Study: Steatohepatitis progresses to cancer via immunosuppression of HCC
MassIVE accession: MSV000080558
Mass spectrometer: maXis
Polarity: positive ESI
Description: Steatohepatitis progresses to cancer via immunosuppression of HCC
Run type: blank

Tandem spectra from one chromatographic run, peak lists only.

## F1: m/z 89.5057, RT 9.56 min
87.003	100
77.997	10
86.005	8

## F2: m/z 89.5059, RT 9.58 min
87.003	100
86.005	7
77.996	6
77.000	3
82.997	2

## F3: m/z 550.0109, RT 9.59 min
526.991	100
115.959	38
133.972	33
527.497	27
503.119	23
538.498	17
374.373	17
299.063	16
485.097	16
223.068	15
527.332	15
250.914	15
482.864	14
451.817	14

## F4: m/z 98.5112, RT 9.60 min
87.003	100
96.009	100
86.005	11
77.996	10
97.008	9
95.010	7
90.949	3
88.006	3
91.946	3
91.996	2

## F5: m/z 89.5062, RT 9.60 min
87.003	100
77.997	14
86.005	9
86.975	2

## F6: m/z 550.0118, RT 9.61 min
526.991	100
133.970	27
285.008	16
527.497	15
355.074	13
371.100	12
538.496	12
299.057	12
415.960	11
221.142	10
526.492	10
524.776	9
487.100	9
175.149	8

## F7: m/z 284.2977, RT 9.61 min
284.294	100
115.961	11
130.125	9
253.953	9
211.050	8
130.107	8
213.187	8
83.085	7
207.061	7
252.886	6
102.088	6
267.195	6
121.098	5
141.960	5

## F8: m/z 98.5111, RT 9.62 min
87.003	100
96.009	69
86.004	15
77.998	11
96.990	4
95.010	3
97.008	3
90.946	2

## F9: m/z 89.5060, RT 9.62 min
87.003	100
77.997	11
86.005	9
88.003	3
86.970	2

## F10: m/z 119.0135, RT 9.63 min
113.964	100
98.948	47
108.010	47
97.011	45
112.976	45
108.914	26

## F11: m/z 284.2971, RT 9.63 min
284.294	100
121.101	10
169.888	10
116.975	9
254.054	9
202.014	8
216.007	8
255.035	8
259.984	8
184.206	7
212.238	7
217.035	7
240.237	7
244.822	7

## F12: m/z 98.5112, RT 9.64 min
87.003	100
96.008	72
86.006	10
95.012	9
77.997	8
90.948	7
90.009	6
88.952	4
89.981	4
88.003	3

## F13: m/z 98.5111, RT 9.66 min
87.003	100
96.008	72
97.008	5
86.009	4
77.997	4
90.951	3
79.939	2

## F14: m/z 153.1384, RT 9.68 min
153.139	100
107.959	13
113.964	10
109.959	6
81.935	5
125.969	5
142.048	4
87.965	4
149.983	4
131.973	3
108.961	3
129.981	2

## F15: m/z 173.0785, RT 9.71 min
173.079	100
150.015	59
149.939	58
131.929	37
150.973	30
167.951	25
148.975	24
132.003	17
90.903	15
133.931	11
155.975	10
149.972	8
142.954	7
151.939	7

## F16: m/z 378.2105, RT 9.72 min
355.193	100
356.200	22
335.167	11
353.190	11
335.110	10
376.361	10
173.999	9
217.029	8
354.904	7
362.899	7
307.704	7
350.954	7
164.877	7
165.039	7

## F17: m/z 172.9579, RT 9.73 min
131.929	100
149.940	75
150.974	45
148.975	38
150.011	23
155.974	22
167.950	20
133.927	20
131.977	19
109.959	16
154.967	13
108.950	12
150.942	12
113.071	11

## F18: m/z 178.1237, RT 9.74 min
178.125	100
119.048	44
140.024	12
148.976	12
165.001	10
131.974	10
160.966	10
142.969	10
117.981	8
164.215	6
135.962	6
155.966	6
169.981	4

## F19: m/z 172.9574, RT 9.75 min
131.929	100
149.941	99
148.977	64
150.012	51
167.951	36
149.968	21
150.972	16
158.972	14
132.001	13
151.940	13
156.085	12
150.944	11
155.109	11
88.010	10

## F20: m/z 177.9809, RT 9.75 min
119.051	100
177.979	48
92.058	42
75.093	41
171.951	39
160.965	38
155.931	33
164.979	28
168.994	28
159.968	19
134.986	17

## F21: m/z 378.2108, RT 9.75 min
355.193	100
335.171	21
337.184	19
356.196	19
353.201	18
338.188	11
235.037	8
133.967	7
175.000	6
339.222	6
356.163	6
85.098	6
134.980	6
141.002	6

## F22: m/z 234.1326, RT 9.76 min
188.001	100
164.984	27
212.140	19
187.881	17
192.980	16
85.099	14
154.994	13
207.008	13
146.972	12
148.990	12
166.046	12
159.967	10
213.952	10
81.068	10

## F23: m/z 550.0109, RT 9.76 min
526.996	100
527.495	17
527.993	13
529.498	13
131.979	13
505.102	10
133.969	10
538.503	10
321.934	9
448.385	9
319.933	8
470.976	8
526.118	8
526.519	8

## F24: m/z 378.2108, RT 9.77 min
355.194	100
335.167	28
356.201	14
352.839	12
213.019	11
333.153	11
353.180	10
340.141	10
357.191	10
168.874	9
337.178	9
230.071	9
362.355	9
291.289	8

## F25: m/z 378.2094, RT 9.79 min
355.196	100
337.185	23
335.171	17
356.195	14
357.194	12
353.172	10
353.200	10
272.930	8
338.192	8
339.182	8
206.076	7
186.137	6
189.005	6
376.322	6

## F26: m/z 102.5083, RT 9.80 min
88.022	100
91.001	42
100.007	26
97.028	24
99.006	18
91.999	9
96.124	9
100.033	8
79.018	7

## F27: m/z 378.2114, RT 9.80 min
355.195	100
356.198	30
337.181	24
335.170	24
357.186	14
353.181	10
351.158	10
281.100	9
338.190	9
333.148	8
166.945	8
174.982	8
165.040	7
151.099	7

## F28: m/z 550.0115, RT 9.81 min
526.994	100
527.492	35
115.958	30
133.967	30
528.488	17
419.477	16
453.955	16
526.942	15
478.356	13
525.985	13
515.823	12
508.273	12
528.995	12
225.069	11

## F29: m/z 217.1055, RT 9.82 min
217.105	100
169.950	23
133.928	19
174.952	14
149.011	13
151.933	12
202.136	11
86.055	9
132.978	9
154.940	9
176.957	9
155.975	7
109.098	6

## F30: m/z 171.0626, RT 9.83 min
171.065	100
148.977	75
149.937	55
131.930	50
148.954	19
147.950	18
129.931	16
150.010	14
94.946	11
101.073	11
119.030	11
148.024	11
122.018	11
125.073	10

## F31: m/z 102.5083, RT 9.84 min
88.023	100
91.001	53
79.017	52
90.018	28
90.001	23
100.033	19
100.005	12
99.890	10

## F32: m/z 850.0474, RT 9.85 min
807.999	100
850.051	47
809.006	31
675.975	22
381.028	16
807.921	14
328.966	13
543.962	13
213.104	12
199.784	11
818.323	11
687.114	10
587.233	10
764.401	10

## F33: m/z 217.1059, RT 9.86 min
217.104	100
174.957	60
133.929	58
192.966	21
151.938	18
199.174	16
203.120	16
135.926	14
183.132	14
84.040	14
200.109	12
153.944	11
194.967	11
133.973	11

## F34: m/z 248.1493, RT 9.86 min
188.000	100
164.985	34
221.150	21
212.148	16
85.098	15
180.117	11
81.069	11
124.086	11
83.085	10
212.122	9
187.050	9
224.944	9
227.044	9
203.979	9

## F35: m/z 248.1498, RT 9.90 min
188.000	100
164.986	41
124.085	14
186.007	12
146.975	10
131.975	9
212.144	8
213.155	8
116.968	8
97.101	7
134.977	7
113.961	6
95.080	6
109.100	5

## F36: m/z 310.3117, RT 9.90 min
310.310	100
97.099	20
287.061	17
293.289	15
245.967	14
297.148	13
308.260	13
275.276	13
112.116	12
167.144	12
170.167	11
260.869	11
179.178	11
287.831	11

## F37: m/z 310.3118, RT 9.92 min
310.314	100
286.111	26
159.967	22
226.217	18
109.103	18
180.788	17
212.151	16
306.110	16
308.175	16
285.844	15
97.060	14
253.145	14
183.129	14
201.997	14

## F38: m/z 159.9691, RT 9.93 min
159.968	100
141.957	82
97.968	54
135.981	28
131.972	23
116.975	23
137.981	23
153.954	15
132.970	14
113.961	14
117.843	13
141.925	12
101.945	12
115.977	11

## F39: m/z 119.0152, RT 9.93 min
108.016	100
98.950	88
90.902	66
113.962	58
110.008	55
96.942	49
109.009	49
97.014	39
108.944	37
83.925	34
94.944	28
101.022	28
98.929	26
80.938	21

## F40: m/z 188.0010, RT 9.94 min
164.984	100
188.003	56
145.956	29
106.903	28
163.962	21
118.967	20
163.982	14
174.980	13
116.960	13
118.081	13
134.953	13
139.943	12
119.977	12
134.975	10

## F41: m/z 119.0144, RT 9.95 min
108.014	100
98.949	57
80.936	40
94.943	35
114.023	31
117.001	30
119.014	24
113.964	21
90.900	20
103.955	20

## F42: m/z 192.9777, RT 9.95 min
169.961	100
151.950	60
164.985	52
107.960	46
192.980	28
153.950	27
148.993	22
171.966	22
168.945	21
152.950	18
135.045	16
189.125	14
136.963	13
189.963	12

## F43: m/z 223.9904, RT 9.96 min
159.971	100
200.974	58
141.956	53
137.966	42
182.987	37
113.963	29
182.955	26
97.968	25
159.946	24
155.977	17
141.922	14
180.890	12
177.982	11
136.051	10

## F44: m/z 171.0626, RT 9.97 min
171.065	100
149.941	64
131.930	36
158.976	28
109.956	16
167.060	16
113.945	14
151.943	12
90.903	12
167.952	12
126.971	11
129.934	10
124.953	10
157.995	9

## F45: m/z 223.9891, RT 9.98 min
159.970	100
141.958	83
182.988	48
155.973	45
113.962	42
182.954	26
200.975	24
184.982	16
97.967	15
177.981	14
172.033	11
131.975	11
223.989	11
201.963	9

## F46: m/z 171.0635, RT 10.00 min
171.063	100
149.940	49
148.973	42
155.117	18
147.945	18
131.929	16
132.006	16
122.019	14
150.017	13
129.931	12
130.065	12
129.997	11
137.963	9
148.024	8

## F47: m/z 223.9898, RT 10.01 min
159.969	100
141.960	65
200.973	45
182.986	31
182.961	25
97.968	23
177.981	20
142.962	19
155.978	17
113.965	16
141.920	11
132.958	10
220.995	9
195.132	9

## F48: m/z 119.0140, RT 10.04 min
80.937	100
111.970	51
108.014	48
109.010	31
98.949	29
100.912	22
105.962	21
97.964	20
90.933	12

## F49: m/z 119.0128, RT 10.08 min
94.943	100
113.961	89
101.059	84
108.124	68
108.007	55
80.939	50
108.018	50
108.956	48
116.972	48
76.932	43
98.946	43
119.014	43
92.895	30
100.892	27

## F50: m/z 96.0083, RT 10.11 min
92.997	100
83.993	29
92.000	16
93.997	11

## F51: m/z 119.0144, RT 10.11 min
108.015	100
98.947	42
113.961	38
114.023	27
108.912	25
117.012	21
101.062	19
108.949	14
111.970	10
90.899	8

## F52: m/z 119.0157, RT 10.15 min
108.016	100
98.948	33
116.975	15
113.963	13
112.964	11
110.943	9
108.939	9
114.952	9
108.994	8
117.000	7
115.944	7
76.929	6
103.956	6
99.943	5

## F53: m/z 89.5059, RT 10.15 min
87.003	100
77.998	13
86.004	4
82.995	2

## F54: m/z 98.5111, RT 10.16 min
87.003	100
96.008	75
95.011	13
90.946	8
86.006	7
77.997	6
97.008	3

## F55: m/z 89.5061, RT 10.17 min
87.003	100
77.997	12
86.004	7
82.994	3
86.973	2

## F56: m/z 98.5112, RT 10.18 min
87.003	100
96.009	72
77.998	16
97.008	10
95.012	6
87.051	3
76.997	3
86.006	3
96.109	2

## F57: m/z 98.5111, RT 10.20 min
87.003	100
96.008	84
95.010	19
77.996	7
86.005	7
86.965	3
80.940	3
87.111	2

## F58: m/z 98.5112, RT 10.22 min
87.003	100
96.009	50
86.005	6
77.999	6
80.938	2
82.994	2

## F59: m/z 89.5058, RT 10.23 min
87.003	100
77.997	9
86.005	6

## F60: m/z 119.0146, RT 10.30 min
98.949	100
119.016	80
85.945	52
80.938	42
96.008	40
108.017	36
107.017	35
109.009	31
78.949	30
90.944	24
76.930	23
76.919	22
113.964	20
